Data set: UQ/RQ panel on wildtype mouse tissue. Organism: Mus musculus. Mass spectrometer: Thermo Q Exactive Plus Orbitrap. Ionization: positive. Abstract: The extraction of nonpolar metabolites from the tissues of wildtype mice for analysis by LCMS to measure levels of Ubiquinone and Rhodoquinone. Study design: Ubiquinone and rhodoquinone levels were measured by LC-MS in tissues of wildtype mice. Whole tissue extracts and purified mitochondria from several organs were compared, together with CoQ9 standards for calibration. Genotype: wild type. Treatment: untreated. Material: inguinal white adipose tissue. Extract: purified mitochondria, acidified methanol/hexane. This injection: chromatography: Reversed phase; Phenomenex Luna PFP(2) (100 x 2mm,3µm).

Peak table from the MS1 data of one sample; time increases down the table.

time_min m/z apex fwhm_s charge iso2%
4.21 730.424 3.4e4 9 - -
4.21 784.590 3.2e4 16 - -
4.21 882.650 3.1e4 4 - -
4.21 643.370 2.5e4 7 - -
4.21 967.660 2.1e4 4 - -
4.21 990.712 2.0e4 6 - -
4.21 679.009 2.0e4 12 - -
4.21 821.623 1.9e4 2 - -
4.21 847.612 1.8e4 4 - -
4.21 872.621 1.6e4 3 - -
4.21 664.003 1.5e4 13 - -
4.21 653.536 1.4e4 10 - -
4.21 651.406 1.4e4 3 - -
4.22 838.629 5.9e4 11 2 -
4.22 732.560 5.8e4 15 - -
4.22 752.072 4.6e4 5 - -
4.22 670.512 4.4e4 9 - -
4.22 692.530 4.3e4 13 - -
4.22 743.563 4.2e4 9 - -
4.22 649.503 3.9e4 4 - -
4.22 817.448 3.6e4 6 - -
4.22 844.621 3.5e4 10 1 -
4.22 860.658 3.5e4 8 - -
4.22 726.567 3.1e4 7 - -
4.22 801.608 3.1e4 7 - -
4.22 804.605 2.9e4 8 - -
4.22 925.666 2.8e4 7 1 -
4.22 939.510 2.6e4 4 - -
4.22 693.023 2.4e4 10 - -
4.22 835.577 2.3e4 5 - -
4.22 708.029 2.2e4 10 - -
4.22 969.705 2.2e4 7 - -
4.22 955.701 1.7e4 6 - -
4.22 620.966 1.5e4 9 - -
4.22 667.549 1.4e4 9 - -
4.22 695.026 1.3e4 9 - -
4.23 751.579 5.7e4 4 - -
4.23 762.455 5.3e4 4 - -
4.23 772.622 4.7e4 12 - -
4.23 867.671 4.6e4 4 - -
4.23 742.577 4.1e4 6 - -
4.23 830.624 3.6e4 7 1 -
4.23 773.597 3.3e4 9 - -
4.23 868.142 2.4e4 11 - -
4.23 944.691 1.7e4 4 - -
4.24 851.625 5.8e4 9 - -
4.24 701.542 4.3e4 21 - -
4.24 782.635 4.2e4 4 - -
4.24 683.519 3.8e4 4 - -
4.24 879.285 3.4e4 12 1 -
4.24 721.566 3.3e4 7 - -
4.24 873.641 3.0e4 16 - -
4.24 989.685 2.9e4 3 - -
4.24 666.569 2.9e4 7 - -
4.24 881.297 2.8e4 9 - -
4.24 889.656 2.6e4 6 - -
4.24 905.635 2.3e4 2 - -
4.24 713.550 2.0e4 8 - -
4.24 951.643 1.9e4 4 - -
4.24 666.457 1.8e4 13 - -
4.24 953.702 1.7e4 3 - -
4.24 649.985 1.7e4 9 - -
4.24 743.045 1.3e4 7 - -
4.25 754.626 3.2e4 5 - -
4.25 810.569 3.0e4 4 - -
4.25 820.608 2.8e4 6 - -
4.25 781.619 2.3e4 3 - -
4.25 992.742 2.0e4 2 - -
4.27 602.430 5.6e4 4 - -
4.27 640.542 5.5e4 5 - -
4.27 686.402 5.5e4 12 - -
4.27 809.622 4.6e4 4 - -
4.27 655.376 3.8e4 2 - -
4.27 633.992 3.5e4 12 - -
4.27 699.528 3.1e4 4 - -
4.27 845.633 3.1e4 9 - -
4.27 805.587 1.4e4 4 - -
4.28 728.578 5.5e4 7 - -
4.28 880.638 5.1e4 9 1 -
4.28 750.566 4.8e4 4 - -
4.28 738.624 4.4e4 7 - -
4.28 829.605 3.5e4 9 - -
4.28 744.451 3.5e4 3 - -
4.28 733.555 3.0e4 9 - -
4.28 604.970 2.4e4 9 - -
4.28 699.414 1.9e4 4 - -
4.28 824.112 1.9e4 6 - -
4.28 983.569 1.6e4 3 - -
4.28 914.711 1.5e4 3 - -
4.28 959.710 1.3e4 4 - -
4.29 840.663 5.4e4 13 - -
4.29 603.536 5.0e4 8 - -
4.29 617.473 4.8e4 13 - -
4.29 817.472 3.8e4 8 - -
4.29 770.609 3.3e4 5 - -
4.29 858.660 3.1e4 5 - -
4.29 830.641 3.0e4 4 - -
4.29 609.368 3.0e4 3 - -
4.29 881.136 2.6e4 8 2 -
4.29 714.570 2.5e4 4 - -
4.29 743.436 1.9e4 9 - -
4.29 861.623 1.8e4 4 - -
4.29 970.713 1.8e4 5 - -
4.29 958.723 1.7e4 4 - -
4.29 798.550 1.7e4 5 - -
4.29 949.664 1.4e4 3 - -
4.30 617.479 5.0e4 9 - -
4.30 686.535 5.0e4 4 - -
4.30 824.650 5.0e4 4 - -
4.30 785.590 4.6e4 9 - -
4.30 922.749 4.4e4 7 - -
4.30 631.480 3.8e4 6 - -
4.30 655.494 3.2e4 4 - -
4.30 705.502 3.2e4 4 - -
4.30 724.607 2.8e4 2 - -
4.30 931.684 2.7e4 14 - -
4.30 605.403 2.7e4 17 - -
4.30 941.721 2.5e4 10 - -
4.30 916.656 2.4e4 6 - -
4.30 818.600 2.4e4 6 - -
4.30 942.743 2.3e4 4 - -
4.30 954.717 2.3e4 6 - -
4.30 897.169 2.0e4 7 - -
4.30 965.661 1.7e4 6 - -
4.30 713.046 1.3e4 3 - -
4.31 643.527 5.5e4 25 - -
4.31 729.560 4.8e4 9 - -
4.31 851.613 4.5e4 3 - -
4.31 622.548 4.3e4 11 1 -
4.31 874.640 4.3e4 11 1 -
4.31 680.583 4.1e4 5 - -
4.31 773.583 3.8e4 14 - -
4.31 866.685 3.8e4 3 - -
4.31 763.580 3.7e4 2 - -
4.31 797.644 3.6e4 13 - -
4.31 899.734 3.4e4 5 - -
4.31 639.567 2.8e4 9 - -
4.31 819.591 2.7e4 8 - -
4.31 798.631 2.6e4 7 - -
4.31 969.722 2.5e4 5 - -
4.31 805.606 2.3e4 3 - -
4.31 961.692 2.3e4 2 - -
4.31 981.719 2.2e4 7 - -
4.31 651.554 1.9e4 6 - -
4.31 985.730 1.5e4 3 - -
4.31 987.727 1.4e4 9 - -
4.32 732.544 5.9e4 4 - -
4.32 757.594 5.5e4 9 - -
4.32 652.557 5.0e4 7 - -
4.32 618.477 4.9e4 5 - -
4.32 630.495 4.4e4 5 - -
4.32 908.695 4.2e4 8 - -
4.32 758.579 4.0e4 5 - -
4.32 936.718 4.0e4 9 - -
4.32 756.600 3.9e4 7 - -
4.32 779.588 3.8e4 7 2 -
4.32 636.550 3.7e4 6 1 -
4.32 990.709 3.6e4 4 - -
4.32 887.656 3.6e4 6 - -
4.32 754.509 3.3e4 4 - -
4.32 613.502 3.1e4 4 - -
4.32 813.632 3.0e4 10 - -
4.32 910.164 2.9e4 4 - -
4.32 671.541 2.9e4 6 - -
4.32 828.646 2.8e4 5 - -
4.32 742.066 2.7e4 4 - -
4.32 765.521 2.7e4 6 - -
4.32 646.507 2.6e4 7 - -
4.32 848.643 2.4e4 17 - -
4.32 971.740 2.3e4 4 - -
4.33 830.628 5.8e4 3 1 -
4.33 956.751 4.7e4 4 - -
4.33 891.692 3.4e4 14 - -
4.33 940.733 3.0e4 5 - -
4.33 826.682 2.9e4 5 - -
4.33 926.708 2.8e4 3 - -
4.33 857.673 2.7e4 9 - -
4.33 859.660 2.6e4 7 - -
4.33 812.658 2.6e4 4 - -
4.33 952.729 2.5e4 4 1 -
4.33 625.556 2.4e4 8 - -
4.33 872.616 2.3e4 8 - -
4.33 900.647 2.2e4 14 - -
4.33 989.705 1.9e4 4 - -
4.33 663.992 1.3e4 5 - -
4.33 756.061 1.3e4 7 - -
4.34 934.612 5.4e4 7 - -
4.34 650.558 5.3e4 7 - -
4.34 809.099 2.5e4 9 1 -
4.34 722.036 1.6e4 7 - -
4.35 611.355 6.0e4 4 - -
4.35 686.391 5.0e4 11 - -
4.35 920.729 4.3e4 9 - -
4.35 811.666 4.3e4 2 - -
4.35 892.692 4.2e4 10 - -
4.35 907.678 4.2e4 9 - -
4.35 883.683 4.1e4 11 - -
4.35 723.484 4.0e4 7 - -
4.35 938.728 3.8e4 5 - -
4.35 866.151 3.6e4 7 - -
